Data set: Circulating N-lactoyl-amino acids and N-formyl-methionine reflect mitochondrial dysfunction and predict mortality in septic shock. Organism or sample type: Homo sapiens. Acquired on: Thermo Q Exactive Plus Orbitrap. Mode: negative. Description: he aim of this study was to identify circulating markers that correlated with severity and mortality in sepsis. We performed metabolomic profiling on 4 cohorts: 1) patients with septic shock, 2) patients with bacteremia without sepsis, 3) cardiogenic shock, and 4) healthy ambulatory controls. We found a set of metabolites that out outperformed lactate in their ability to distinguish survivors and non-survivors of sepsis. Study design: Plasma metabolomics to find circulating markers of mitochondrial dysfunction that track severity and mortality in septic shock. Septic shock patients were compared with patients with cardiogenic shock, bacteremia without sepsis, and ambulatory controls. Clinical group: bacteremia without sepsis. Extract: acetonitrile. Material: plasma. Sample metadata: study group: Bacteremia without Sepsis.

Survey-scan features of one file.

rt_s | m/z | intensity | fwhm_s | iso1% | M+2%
356 | 305.202 | 4.8e5 | 32 | - | -
356 | 141.042 | 4.3e5 | 15 | - | -
356 | 387.282 | 2.9e5 | 21 | - | -
356 | 272.087 | 2.7e5 | 5 | - | -
356 | 482.074 | 2.2e5 | 8 | - | -
356 | 799.047 | 2.2e5 | 17 | - | -
356 | 511.026 | 2.1e5 | 8 | - | -
358 | 340.051 | 6.2e5 | 7 | - | -
358 | 422.054 | 4.4e5 | 8 | - | -
358 | 176.044 | 4.1e5 | 7 | - | -
358 | 113.993 | 2.5e5 | 31 | - | -
358 | 962.050 | 2.2e5 | 17 | - | -
358 | 504.057 | 2.0e5 | 6 | - | -
358 | 126.017 | 1.8e5 | 26 | - | -
359 | 353.055 | 1.2e6 | 7 | - | -
359 | 432.048 | 1.2e6 | 7 | 13 | -
359 | 271.052 | 1.1e6 | 8 | - | -
359 | 435.058 | 8.8e5 | 7 | - | -
359 | 141.037 | 7.9e5 | 24 | - | -
359 | 517.061 | 5.8e5 | 7 | - | -
359 | 596.054 | 4.8e5 | 8 | - | -
359 | 223.132 | 4.1e5 | 31 | - | -
359 | 599.064 | 3.6e5 | 7 | - | -
359 | 118.969 | 2.8e5 | 24 | - | -
359 | 208.020 | 2.7e5 | 7 | - | -
359 | 678.057 | 2.2e5 | 6 | - | -
359 | 317.034 | 1.8e5 | 8 | - | -
359 | 263.020 | 1.4e5 | 10 | - | -
359 | 469.368 | 1.4e5 | 15 | - | -
359 | 125.993 | 1.1e5 | 13 | - | -
360 | 295.052 | 1.2e6 | 6 | - | -
360 | 377.055 | 9.0e5 | 6 | - | -
360 | 514.051 | 6.7e5 | 6 | - | -
360 | 113.036 | 5.5e5 | 8 | - | -
360 | 459.059 | 4.6e5 | 9 | - | -
360 | 305.196 | 4.5e5 | 28 | - | -
360 | 114.020 | 3.5e5 | 8 | - | -
360 | 541.062 | 3.2e5 | 7 | - | -
360 | 235.031 | 2.3e5 | 8 | - | -
360 | 739.501 | 2.2e5 | 15 | - | -
360 | 320.079 | 1.9e5 | 6 | - | -
360 | 211.030 | 1.8e5 | 6 | - | -
360 | 222.062 | 1.8e5 | 6 | - | -
360 | 705.068 | 1.5e5 | 5 | - | -
360 | 109.986 | 1.1e5 | 8 | - | -
361 | 141.029 | 7.6e5 | 23 | - | -
361 | 623.065 | 2.5e5 | 6 | - | -
361 | 153.028 | 2.2e5 | 6 | - | -
361 | 481.040 | 1.4e5 | 7 | - | -
361 | 751.983 | 1.3e5 | 6 | - | -
361 | 468.690 | 1.3e5 | 7 | - | -
362 | 236.078 | 1.8e5 | 8 | - | -
362 | 318.081 | 1.5e5 | 9 | - | -
363 | 237.049 | 1.2e6 | 5 | - | -
363 | 357.042 | 5.9e5 | 8 | - | -
363 | 439.045 | 4.6e5 | 6 | - | -
363 | 319.052 | 4.6e5 | 6 | - | -
363 | 401.055 | 3.3e5 | 6 | - | -
363 | 132.030 | 2.5e5 | 10 | - | -
363 | 236.016 | 1.6e5 | 5 | - | -
365 | 389.118 | 4.3e5 | 6 | - | -
365 | 154.012 | 2.7e5 | 9 | - | -
365 | 142.026 | 2.3e5 | 10 | - | -
365 | 272.013 | 1.5e5 | 7 | - | -
365 | 86.025 | 1.3e5 | 17 | - | -
365 | 116.072 | 1.2e5 | 17 | - | -
366 | 420.098 | 1.0e6 | 6 | - | -
366 | 146.046 | 8.8e5 | 6 | - | -
366 | 307.115 | 8.4e5 | 6 | - | -
366 | 313.135 | 5.4e5 | 5 | - | -
366 | 332.084 | 4.6e5 | 6 | - | -
366 | 250.031 | 3.2e5 | 6 | - | -
366 | 414.087 | 3.0e5 | 6 | - | -
366 | 196.070 | 2.8e5 | 5 | - | -
366 | 367.106 | 2.5e5 | 8 | - | -
366 | 153.017 | 2.3e5 | 10 | - | -
366 | 360.077 | 1.3e5 | 5 | - | -
367 | 113.024 | 1.2e6 | 9 | - | -
367 | 71.014 | 1.0e6 | 8 | - | -
367 | 155.033 | 9.2e5 | 10 | - | -
367 | 83.014 | 7.3e5 | 7 | - | -
367 | 502.101 | 6.5e5 | 7 | - | -
367 | 125.025 | 6.3e5 | 7 | - | -
367 | 87.009 | 5.7e5 | 8 | - | -
367 | 449.109 | 5.6e5 | 5 | - | -
367 | 455.129 | 3.9e5 | 5 | - | -
367 | 261.059 | 3.9e5 | 7 | - | -
367 | 445.094 | 3.7e5 | 8 | - | -
367 | 100.010 | 3.6e5 | 35 | - | -
367 | 168.028 | 3.4e5 | 5 | - | -
367 | 584.104 | 3.1e5 | 6 | - | -
367 | 384.115 | 2.8e5 | 7 | - | -
367 | 323.099 | 2.8e5 | 6 | - | -
367 | 363.091 | 2.7e5 | 7 | - | -
367 | 278.073 | 2.5e5 | 5 | - | -
367 | 387.114 | 1.7e5 | 9 | - | -
368 | 587.119 | 1.0e6 | 7 | - | -
368 | 115.040 | 7.2e5 | 7 | - | -
368 | 565.136 | 6.5e5 | 7 | - | -
368 | 225.038 | 5.6e5 | 7 | - | -
